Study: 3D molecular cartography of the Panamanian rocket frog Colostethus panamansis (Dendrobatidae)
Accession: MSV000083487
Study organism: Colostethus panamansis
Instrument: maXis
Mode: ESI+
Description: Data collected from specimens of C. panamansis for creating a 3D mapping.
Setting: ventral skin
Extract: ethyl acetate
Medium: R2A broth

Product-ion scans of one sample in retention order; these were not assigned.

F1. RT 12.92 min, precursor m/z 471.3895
138.909 (25), 154.082 (25), 177.128 (26), 184.076 (28), 196.061 (30), 197.930 (30), 238.160 (28), 251.119 (23), 252.104 (31), 267.141 (29), 269.018 (23), 279.059 (27), 284.119 (26), 295.282 (33), 299.052 (33), 300.104 (24), 351.113 (25), 372.172 (27), 383.219 (31), 412.109 (23), 457.392 (23), 469.208 (100)

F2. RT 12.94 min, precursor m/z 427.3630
107.087 (37), 132.987 (44), 147.108 (33), 148.062 (38), 162.049 (34), 167.066 (35), 167.103 (45), 168.109 (39), 181.081 (54), 203.204 (32), 229.190 (34), 241.064 (43), 251.034 (34), 280.160 (40), 298.173 (100), 343.136 (36), 343.226 (34), 351.184 (34), 369.165 (48), 395.137 (34), 425.097 (40), 425.251 (37)

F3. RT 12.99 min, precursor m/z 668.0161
117.089 (23), 131.115 (16), 133.086 (16), 175.132 (24), 175.169 (16), 179.100 (18), 186.122 (42), 233.176 (100), 249.204 (16), 255.161 (16), 271.265 (18), 281.136 (18), 291.221 (25), 335.144 (16), 349.261 (19), 389.263 (26), 476.226 (17), 487.328 (27), 521.092 (15), 591.314 (23), 603.428 (16), 664.449 (15)

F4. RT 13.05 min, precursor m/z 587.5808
152.065 (77), 166.982 (73), 181.033 (83), 183.093 (68), 197.127 (63), 242.041 (72), 251.199 (74), 265.133 (72), 291.154 (68), 300.178 (69), 313.191 (73), 316.998 (100), 324.043 (61), 347.244 (62), 352.082 (70), 409.089 (69), 427.209 (68), 453.259 (62), 474.328 (88), 585.261 (65), 585.359 (63), 585.520 (69)

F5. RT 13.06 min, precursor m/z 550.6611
118.909 (69), 123.037 (66), 125.096 (88), 151.078 (85), 163.111 (70), 188.006 (69), 211.144 (69), 232.215 (99), 233.031 (69), 233.096 (83), 283.952 (78), 285.939 (65), 287.031 (66), 295.940 (90), 297.151 (66), 298.344 (92), 315.200 (100), 363.290 (81), 391.258 (84), 489.243 (72), 505.249 (84), 513.388 (72)

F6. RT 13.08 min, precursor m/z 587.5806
120.140 (47), 144.068 (51), 151.037 (50), 177.160 (62), 221.195 (51), 265.998 (53), 303.075 (56), 316.995 (100), 320.021 (45), 321.148 (65), 331.056 (62), 343.206 (58), 403.264 (67), 512.113 (44), 533.162 (50), 535.315 (45), 563.997 (72), 567.356 (47), 584.295 (78), 584.991 (51), 585.457 (57), 585.510 (56)

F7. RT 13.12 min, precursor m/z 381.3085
111.076 (17), 112.076 (31), 166.086 (13), 178.084 (14), 180.105 (23), 204.030 (13), 206.123 (13), 211.116 (12), 225.159 (13), 234.110 (60), 235.106 (18), 236.123 (19), 252.125 (12), 261.063 (13), 279.164 (32), 291.171 (100), 292.171 (14), 296.204 (15), 336.228 (86), 337.227 (25), 379.220 (20), 379.271 (15)

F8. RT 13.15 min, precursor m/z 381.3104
157.133 (13), 170.090 (13), 180.100 (24), 206.116 (13), 212.146 (10), 225.160 (18), 225.198 (12), 226.118 (11), 234.112 (29), 236.125 (18), 240.263 (12), 257.082 (10), 267.122 (13), 279.117 (14), 279.168 (36), 291.169 (84), 292.174 (18), 304.206 (15), 318.221 (10), 322.206 (18), 336.227 (100), 337.232 (16)

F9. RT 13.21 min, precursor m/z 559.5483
132.981 (70), 146.058 (69), 154.969 (54), 177.105 (57), 231.056 (52), 235.099 (57), 249.969 (53), 295.107 (72), 296.153 (52), 299.035 (59), 302.041 (68), 307.185 (62), 353.117 (60), 386.134 (57), 397.227 (52), 425.150 (61), 469.357 (60), 531.211 (52), 542.278 (57), 544.440 (56), 557.431 (100), 557.510 (58)

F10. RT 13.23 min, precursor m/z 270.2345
119.090 (4), 126.088 (9), 140.104 (13), 150.089 (5), 167.066 (5), 167.119 (6), 168.067 (4), 168.102 (30), 169.087 (11), 169.109 (10), 179.119 (5), 182.119 (4), 203.975 (5), 204.149 (6), 205.079 (5), 207.150 (17), 210.179 (4), 223.144 (4), 224.125 (9), 225.160 (100), 226.146 (17), 227.160 (6)

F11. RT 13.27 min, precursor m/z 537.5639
95.083 (3), 98.919 (3), 153.025 (3), 173.014 (3), 215.175 (3), 245.108 (4), 257.153 (4), 281.172 (3), 281.296 (10), 282.278 (100), 283.284 (23), 299.307 (17), 300.311 (3), 319.095 (3), 379.073 (4), 379.209 (4), 381.277 (4), 390.157 (3), 393.224 (3), 469.183 (3), 476.443 (4), 499.267 (3)

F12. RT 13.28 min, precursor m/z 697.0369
117.087 (69), 137.055 (21), 175.134 (100), 233.177 (68), 241.070 (21), 244.173 (62), 304.972 (23), 311.295 (46), 337.974 (26), 349.255 (36), 355.132 (23), 390.260 (22), 409.222 (23), 421.238 (23), 430.009 (22), 451.275 (25), 495.280 (26), 511.155 (26), 545.357 (25), 603.419 (26), 627.013 (25), 694.554 (23)

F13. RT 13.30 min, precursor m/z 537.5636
132.991 (6), 144.986 (6), 182.085 (7), 188.076 (7), 209.091 (6), 218.172 (7), 247.034 (6), 254.029 (9), 267.036 (7), 270.988 (7), 281.292 (30), 282.279 (100), 283.097 (6), 283.281 (26), 299.307 (28), 341.286 (6), 343.218 (6), 371.918 (16), 381.306 (6), 493.223 (6), 534.379 (7), 535.349 (6)

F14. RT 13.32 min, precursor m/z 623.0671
125.989 (12), 179.068 (10), 287.948 (19), 290.934 (10), 311.293 (10), 331.959 (20), 349.960 (10), 371.976 (9), 391.978 (11), 393.976 (27), 395.970 (12), 413.975 (23), 414.956 (9), 415.966 (13), 455.990 (35), 475.991 (21), 477.989 (48), 540.007 (100), 541.016 (15), 558.015 (48), 620.322 (12), 621.419 (9)

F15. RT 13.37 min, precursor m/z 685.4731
149.043 (61), 167.123 (67), 197.081 (94), 209.019 (50), 225.042 (97), 239.090 (100), 241.010 (52), 249.157 (60), 251.126 (54), 271.122 (63), 281.053 (60), 283.255 (60), 317.223 (48), 359.037 (81), 369.200 (63), 381.292 (56), 403.287 (51), 565.001 (60), 595.251 (56), 624.391 (62), 636.275 (51), 649.169 (53)

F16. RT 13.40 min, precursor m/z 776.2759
167.058 (11), 223.061 (34), 225.045 (28), 281.048 (13), 285.012 (24), 286.012 (11), 299.065 (100), 300.066 (23), 303.020 (12), 355.070 (77), 356.074 (29), 357.062 (16), 359.026 (61), 360.034 (16), 361.026 (20), 371.099 (33), 372.099 (11), 373.084 (17), 415.032 (16), 429.084 (24), 430.086 (12), 445.121 (12)

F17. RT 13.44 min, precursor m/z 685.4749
103.120 (52), 109.098 (47), 131.087 (56), 158.870 (45), 233.177 (53), 261.127 (46), 343.220 (48), 353.229 (46), 353.783 (49), 359.020 (45), 376.221 (42), 395.157 (44), 406.034 (47), 473.065 (41), 481.003 (44), 496.271 (100), 519.396 (41), 608.384 (88), 609.394 (66), 665.458 (55), 682.258 (91), 683.279 (51)

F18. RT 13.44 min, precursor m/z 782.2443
223.063 (40), 224.064 (28), 225.048 (28), 286.013 (30), 287.004 (26), 299.062 (64), 300.066 (27), 301.065 (36), 355.071 (74), 356.069 (68), 357.062 (100), 358.067 (69), 359.025 (52), 359.069 (39), 360.031 (87), 361.024 (48), 373.104 (40), 429.089 (33), 430.089 (30), 431.091 (68), 432.086 (35), 447.112 (40)

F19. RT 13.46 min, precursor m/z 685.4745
181.120 (25), 205.007 (25), 223.063 (35), 284.194 (30), 311.156 (27), 355.065 (28), 360.022 (26), 384.058 (27), 395.261 (26), 430.107 (45), 497.275 (73), 551.331 (57), 552.332 (66), 553.344 (100), 554.332 (30), 567.178 (28), 609.406 (68), 624.524 (26), 652.062 (27), 665.470 (30), 681.299 (25), 682.327 (29)

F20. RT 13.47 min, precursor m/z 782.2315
223.062 (69), 224.066 (23), 225.061 (31), 268.994 (18), 286.011 (32), 287.015 (21), 299.066 (52), 300.059 (31), 301.059 (72), 355.071 (79), 356.069 (44), 357.069 (81), 358.066 (100), 359.026 (27), 359.059 (18), 360.031 (37), 361.028 (75), 372.102 (23), 373.100 (52), 375.079 (21), 430.099 (22), 431.080 (21)

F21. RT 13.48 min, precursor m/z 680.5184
176.062 (4), 303.094 (3), 358.124 (3), 383.148 (4), 439.203 (16), 440.210 (6), 495.264 (100), 496.273 (37), 497.287 (5), 498.268 (3), 551.327 (93), 552.326 (44), 553.328 (5), 591.277 (5), 607.393 (64), 608.389 (21), 609.395 (10), 663.451 (43), 664.454 (22), 665.471 (9), 677.427 (3), 677.502 (3)

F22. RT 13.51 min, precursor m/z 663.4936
125.077 (4), 136.062 (4), 217.110 (5), 233.104 (5), 255.171 (5), 255.231 (5), 310.009 (5), 343.226 (6), 383.104 (5), 384.145 (6), 399.157 (5), 413.269 (6), 439.207 (25), 495.269 (100), 496.273 (41), 497.273 (10), 551.326 (37), 552.337 (20), 553.338 (7), 607.397 (30), 608.397 (14), 661.385 (5)

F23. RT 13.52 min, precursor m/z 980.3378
167.055 (25), 225.043 (35), 226.046 (12), 239.094 (80), 240.096 (20), 281.054 (12), 295.103 (28), 299.062 (100), 300.062 (29), 301.054 (25), 355.073 (98), 356.069 (39), 357.061 (13), 358.065 (14), 359.030 (61), 360.027 (11), 415.034 (32), 429.091 (87), 430.094 (35), 431.092 (18), 503.108 (37), 504.118 (13)

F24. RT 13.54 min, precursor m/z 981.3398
167.057 (20), 225.042 (27), 239.097 (100), 240.095 (18), 241.092 (19), 281.048 (30), 295.103 (14), 299.063 (91), 300.064 (24), 301.060 (15), 355.073 (57), 356.070 (24), 357.065 (16), 359.028 (32), 360.033 (16), 361.029 (15), 415.038 (26), 429.088 (76), 430.086 (16), 503.107 (27), 504.111 (24), 505.106 (14)

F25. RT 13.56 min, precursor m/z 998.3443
223.061 (28), 225.045 (12), 239.094 (9), 281.050 (10), 285.012 (17), 297.085 (8), 299.062 (34), 303.024 (10), 304.027 (9), 355.071 (100), 356.072 (25), 357.072 (22), 359.029 (28), 361.026 (9), 371.103 (49), 372.102 (16), 373.089 (22), 429.088 (29), 430.096 (23), 445.116 (15), 446.120 (15), 504.124 (10)

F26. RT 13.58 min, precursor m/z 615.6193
123.106 (50), 137.055 (48), 143.032 (56), 187.129 (46), 212.998 (49), 227.043 (59), 253.090 (50), 255.113 (61), 258.068 (56), 267.158 (47), 356.060 (54), 358.174 (64), 380.258 (58), 395.125 (47), 495.006 (47), 512.255 (47), 548.165 (58), 558.295 (47), 558.959 (59), 559.510 (57), 560.518 (100), 613.562 (52)

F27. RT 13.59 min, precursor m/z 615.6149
109.100 (45), 132.986 (51), 133.085 (47), 143.046 (49), 166.083 (44), 219.992 (46), 230.111 (45), 247.070 (42), 251.031 (53), 272.998 (43), 291.126 (52), 307.147 (43), 326.149 (51), 345.025 (53), 347.182 (49), 365.191 (44), 374.988 (46), 517.303 (45), 559.517 (100), 560.510 (45), 579.209 (47), 613.532 (53)

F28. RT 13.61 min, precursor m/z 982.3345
167.056 (34), 221.089 (14), 225.044 (32), 239.094 (93), 240.094 (21), 281.051 (29), 295.104 (13), 299.063 (100), 300.063 (28), 301.059 (25), 341.016 (14), 355.069 (94), 356.070 (24), 357.066 (22), 359.029 (43), 360.032 (14), 361.025 (19), 415.037 (28), 429.087 (56), 430.088 (36), 431.089 (16), 503.106 (34)

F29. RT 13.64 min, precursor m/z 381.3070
97.065 (10), 112.076 (9), 157.136 (13), 178.122 (17), 179.093 (10), 180.097 (13), 206.092 (10), 206.121 (14), 207.129 (10), 223.147 (9), 225.140 (10), 234.109 (30), 235.114 (12), 236.127 (20), 267.117 (9), 279.171 (43), 291.172 (62), 292.174 (16), 323.110 (16), 334.215 (9), 336.231 (100), 337.234 (31)

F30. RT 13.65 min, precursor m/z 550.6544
106.946 (72), 142.952 (71), 148.047 (58), 191.067 (71), 213.999 (65), 224.097 (66), 227.103 (66), 267.129 (81), 270.127 (71), 298.349 (100), 334.164 (72), 361.120 (63), 371.075 (73), 403.208 (82), 434.403 (59), 436.995 (62), 439.137 (67), 504.242 (58), 512.176 (61), 515.437 (63), 517.166 (64), 546.509 (59)
